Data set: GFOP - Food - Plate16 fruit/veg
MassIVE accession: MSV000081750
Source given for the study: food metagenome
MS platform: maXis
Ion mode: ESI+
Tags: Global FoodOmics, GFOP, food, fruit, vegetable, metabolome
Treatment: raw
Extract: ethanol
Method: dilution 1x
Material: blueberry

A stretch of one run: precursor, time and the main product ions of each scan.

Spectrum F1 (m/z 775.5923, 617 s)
775.5920(999), 203.0507(11), 184.0691(8)

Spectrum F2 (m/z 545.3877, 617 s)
545.3848(999), 203.0552(49)

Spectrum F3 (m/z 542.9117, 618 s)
499.2736(348), 203.0525(999)

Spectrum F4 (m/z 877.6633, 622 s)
877.6592(999), 681.4043(10), 203.0527(10)

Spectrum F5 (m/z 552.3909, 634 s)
552.3942(999), 550.6292(808), 215.0151(92), 203.0512(121)

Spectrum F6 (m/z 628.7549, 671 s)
628.7617(999), 625.2935(60), 625.0312(74), 554.8657(60)

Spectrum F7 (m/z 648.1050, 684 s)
648.1015(999), 621.4060(50), 447.3040(50)

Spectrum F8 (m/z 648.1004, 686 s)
648.1033(999), 505.3372(48), 417.2460(43), 389.2529(43)

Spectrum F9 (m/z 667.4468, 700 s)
667.4518(999), 652.1138(41), 651.7809(46), 533.3390(57), 475.2859(39), 447.2911(45), 438.2951(38), 394.2339(40)

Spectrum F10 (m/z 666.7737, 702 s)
666.7703(999), 651.7659(79), 533.3333(105), 510.3271(69), 475.2887(68), 452.2820(70)

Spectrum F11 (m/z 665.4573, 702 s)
651.4299(689), 510.3282(954), 438.2806(651), 423.7699(999), 423.2603(643), 417.2417(643), 389.2535(818)

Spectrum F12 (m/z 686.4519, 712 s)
686.4503(999), 684.4449(40), 683.4519(64), 671.1181(50), 670.7792(71), 649.4171(50), 591.3776(69), 481.8108(41), 475.2900(69), 417.2411(49)

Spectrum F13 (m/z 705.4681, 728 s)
705.4640(999), 690.8077(109), 690.1279(52), 649.4384(52), 591.3639(47), 533.3310(66), 510.3344(68), 475.2926(107), 423.2650(56)

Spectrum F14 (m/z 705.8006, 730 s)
705.8010(999), 690.7889(48), 568.3629(53), 510.8275(44), 453.2996(52), 423.2690(48), 417.2482(76), 365.2169(43)

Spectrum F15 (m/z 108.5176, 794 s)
106.0158(533), 102.9564(495), 101.9485(503), 99.9455(640), 97.0100(999), 57.9385(900)
